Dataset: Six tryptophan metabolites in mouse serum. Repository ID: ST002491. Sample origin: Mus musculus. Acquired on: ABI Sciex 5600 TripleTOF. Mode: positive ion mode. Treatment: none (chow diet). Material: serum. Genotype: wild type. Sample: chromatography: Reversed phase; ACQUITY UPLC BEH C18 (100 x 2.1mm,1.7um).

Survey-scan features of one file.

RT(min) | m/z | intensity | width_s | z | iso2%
16.36 | 771.570 | 3.8e3 | 65 | - | -
16.36 | 820.550 | 3.1e3 | 18 | - | -
16.40 | 466.328 | 1.3e4 | 10 | - | -
16.40 | 283.262 | 4.5e3 | 8 | - | -
16.49 | 510.391 | 3.0e4 | 10 | 1 | -
16.49 | 468.343 | 8.6e3 | 10 | - | -
16.58 | 355.284 | 5.9e4 | 8 | 1 | -
16.58 | 650.437 | 2.4e4 | 10 | 1 | 9
16.58 | 377.266 | 1.7e4 | 10 | 1 | -
16.58 | 337.273 | 1.4e4 | 8 | - | -
16.58 | 263.236 | 1.2e4 | 8 | - | -
16.58 | 538.385 | 8.8e3 | 23 | - | -
16.58 | 672.418 | 5.0e3 | 10 | 1 | 19
16.75 | 744.552 | 2.2e4 | 75 | 1 | 12
16.75 | 367.188 | 1.3e4 | 10 | 1 | 42
16.75 | 754.535 | 8.4e3 | 52 | 1 | -
16.75 | 770.567 | 5.2e3 | 88 | - | -
16.75 | 326.162 | 3.0e3 | 10 | - | -
16.75 | 733.592 | 2.9e3 | 93 | - | -
16.79 | 766.571 | 4.7e3 | 65 | - | -
16.79 | 706.461 | 3.8e3 | 13 | - | -
16.79 | 767.574 | 3.7e3 | 47 | - | -
16.79 | 487.360 | 3.0e3 | 21 | 1 | -
16.92 | 443.333 | 5.9e3 | 21 | 1 | -
16.92 | 622.406 | 3.4e3 | 13 | 1 | -
16.97 | 538.385 | 6.9e4 | 10 | 1 | -
16.97 | 399.309 | 5.7e3 | 21 | - | -
17.01 | 790.557 | 1.4e4 | 41 | 1 | -
17.05 | 338.341 | 7.1e3 | 26 | 1 | 13
17.05 | 772.549 | 4.2e3 | 41 | 1 | -
17.09 | 329.247 | 1.8e5 | 13 | 1 | -
17.09 | 311.236 | 8.3e3 | 13 | - | -
17.09 | 792.575 | 6.6e3 | 44 | - | -
17.09 | 787.603 | 5.3e3 | 93 | 1 | 28
17.09 | 812.538 | 3.5e3 | 54 | - | -
17.14 | 385.166 | 9.3e3 | 13 | 1 | 48
17.14 | 305.247 | 3.9e3 | 10 | - | -
17.22 | 794.566 | 3.2e3 | 106 | - | -
17.27 | 756.552 | 1.5e5 | 70 | 1 | 12
17.27 | 255.231 | 2.8e4 | 10 | 1 | -
17.27 | 237.221 | 2.0e4 | 10 | 1 | -
17.27 | 352.177 | 7.0e3 | 10 | 1 | 45
17.27 | 311.151 | 4.4e3 | 10 | - | -
17.27 | 723.539 | 3.8e3 | 36 | 1 | -
17.31 | 701.557 | 5.9e4 | 34 | 1 | 18
17.31 | 818.571 | 4.4e3 | 96 | - | -
17.31 | 826.536 | 3.4e3 | 28 | 1 | -
17.31 | 870.547 | 3.2e3 | 10 | - | -
17.40 | 694.464 | 4.1e3 | 8 | - | -
17.48 | 576.330 | 4.4e3 | 10 | - | -
17.48 | 805.621 | 3.0e3 | 16 | - | -
17.53 | 269.226 | 4.5e3 | 13 | - | -
17.53 | 848.565 | 3.0e3 | 28 | - | -
17.57 | 832.574 | 8.7e3 | 168 | - | -
17.57 | 946.609 | 3.4e3 | 16 | - | -
17.57 | 874.572 | 2.9e3 | 13 | - | -
17.61 | 445.366 | 3.2e3 | 62 | - | -
17.61 | 857.579 | 2.9e3 | 60 | 1 | -
17.66 | 305.247 | 7.6e4 | 10 | 1 | -
17.66 | 287.236 | 7.4e3 | 10 | 1 | -
17.66 | 361.167 | 6.2e3 | 10 | 1 | 55
17.74 | 798.563 | 3.4e3 | 21 | - | -
17.79 | 552.399 | 3.2e3 | 10 | - | -
17.92 | 431.749 | 3.7e3 | 21 | 2 | -
17.96 | 637.301 | 3.5e3 | 13 | - | -
18.00 | 659.282 | 4.4e3 | 10 | - | -
18.00 | 774.566 | 3.9e3 | 18 | - | -
18.04 | 807.571 | 1.6e6 | 26 | 1 | 3
18.04 | 854.566 | 3.2e4 | 52 | 1 | 26
18.04 | 891.812 | 6.1e3 | 23 | - | -
18.04 | 829.053 | 5.3e3 | 16 | - | -
18.04 | 896.544 | 5.0e3 | 16 | - | -
18.04 | 844.529 | 4.4e3 | 16 | - | -
18.04 | 826.535 | 3.7e3 | 8 | - | -
18.04 | 836.904 | 3.3e3 | 16 | - | -
18.04 | 928.472 | 3.2e3 | 21 | - | -
18.04 | 816.814 | 2.9e3 | 26 | - | -
18.09 | 806.567 | 1.5e6 | 88 | - | -
18.09 | 828.549 | 2.4e5 | 13 | 1 | 23
18.09 | 369.351 | 9.3e4 | 67 | 1 | 5
18.09 | 281.247 | 8.5e4 | 10 | 1 | -
18.09 | 263.237 | 5.8e4 | 10 | 1 | -
18.09 | 804.550 | 3.9e4 | 16 | 1 | -
18.09 | 337.167 | 2.1e4 | 13 | 1 | 34
18.09 | 778.534 | 2.1e4 | 13 | 1 | -
18.09 | 876.547 | 7.3e3 | 13 | 1 | 34
18.09 | 245.226 | 7.3e3 | 13 | 1 | -
18.09 | 614.393 | 5.2e3 | 10 | 1 | -
18.09 | 818.563 | 4.9e3 | 28 | 1 | -
18.09 | 816.557 | 4.4e3 | 21 | - | -
18.09 | 833.578 | 4.3e3 | 13 | - | -
18.09 | 804.013 | 4.3e3 | 21 | - | -
18.09 | 803.537 | 4.1e3 | 18 | - | -
18.09 | 561.484 | 3.7e3 | 13 | - | -
18.09 | 892.870 | 3.6e3 | 16 | - | -
18.09 | 827.538 | 3.5e3 | 16 | - | -
18.09 | 705.555 | 3.3e3 | 10 | - | -
18.09 | 766.533 | 3.0e3 | 10 | - | -
18.13 | 331.263 | 2.1e4 | 10 | - | -
18.13 | 890.761 | 7.2e3 | 73 | - | -
18.13 | 804.003 | 6.7e3 | 73 | - | -
18.17 | 805.622 | 3.3e3 | 26 | - | -
18.22 | 814.800 | 8.3e3 | 70 | - | -
18.22 | 846.544 | 5.2e3 | 23 | - | -
18.22 | 822.548 | 3.6e3 | 21 | - | -
18.26 | 817.559 | 3.4e3 | 28 | - | -
18.30 | 836.027 | 3.8e3 | 44 | - | -
18.35 | 457.349 | 3.4e3 | 26 | - | -
18.39 | 929.476 | 3.1e3 | 13 | - | -
18.43 | 794.571 | 3.3e3 | 34 | - | -
18.43 | 766.562 | 3.2e3 | 16 | - | -
18.48 | 835.028 | 4.4e3 | 62 | - | -
18.48 | 432.747 | 4.1e3 | 18 | 2 | -
18.52 | 552.401 | 4.3e4 | 10 | 1 | -
18.52 | 790.557 | 9.4e3 | 70 | 1 | -
18.52 | 766.528 | 3.7e3 | 34 | - | -
18.56 | 431.747 | 5.9e3 | 54 | 2 | -
18.56 | 815.810 | 5.1e3 | 44 | - | -
18.56 | 805.010 | 3.8e3 | 16 | - | -
18.61 | 834.529 | 4.8e3 | 41 | - | -
18.61 | 430.747 | 4.3e3 | 52 | 2 | -
18.61 | 818.056 | 3.6e3 | 39 | - | -
18.65 | 792.554 | 7.5e3 | 49 | 1 | 45
18.65 | 478.328 | 7.2e3 | 52 | - | -
18.69 | 835.530 | 4.3e3 | 34 | - | -
18.74 | 785.576 | 7.7e3 | 70 | - | -
18.78 | 782.567 | 1.8e5 | 52 | 1 | -
18.78 | 822.531 | 4.0e3 | 49 | 2 | -
18.78 | 610.893 | 3.9e3 | 13 | - | -
18.82 | 357.299 | 3.3e4 | 10 | 1 | 5
18.82 | 730.535 | 1.6e4 | 39 | - | -
18.82 | 339.288 | 8.7e3 | 10 | 1 | -
18.82 | 379.282 | 5.0e3 | 10 | - | -
18.82 | 609.891 | 3.7e3 | 13 | 2 | -
18.82 | 835.549 | 3.7e3 | 16 | - | -
18.86 | 765.524 | 6.5e3 | 28 | - | -
18.86 | 786.565 | 4.4e3 | 23 | - | -
18.86 | 816.550 | 3.8e3 | 21 | - | -
18.91 | 784.573 | 2.5e4 | 52 | - | -
18.91 | 578.417 | 7.1e3 | 10 | - | -
18.91 | 803.987 | 4.0e3 | 16 | - | -
18.91 | 795.565 | 3.9e3 | 23 | - | -
18.91 | 742.535 | 3.4e3 | 18 | - | -
18.91 | 825.541 | 3.2e3 | 21 | 2 | -
18.91 | 829.047 | 3.2e3 | 26 | - | -
18.91 | 833.580 | 2.9e3 | 21 | - | -
18.95 | 731.539 | 7.6e3 | 44 | - | -
18.95 | 891.815 | 5.3e3 | 54 | - | -
18.95 | 865.528 | 3.7e3 | 26 | - | -
18.95 | 817.558 | 3.5e3 | 41 | 2 | -
18.99 | 764.520 | 1.0e4 | 41 | - | -
18.99 | 422.760 | 8.3e3 | 28 | 2 | -
18.99 | 768.551 | 5.9e3 | 26 | - | -
18.99 | 802.541 | 3.1e3 | 18 | - | -
19.04 | 729.588 | 7.4e3 | 31 | 1 | -
19.04 | 770.567 | 3.6e3 | 10 | 1 | -
19.04 | 706.537 | 3.6e3 | 31 | 1 | -
19.08 | 732.549 | 1.1e4 | 44 | 1 | 15
19.17 | 307.263 | 3.9e3 | 10 | 1 | -
19.17 | 928.475 | 3.2e3 | 23 | 1 | -
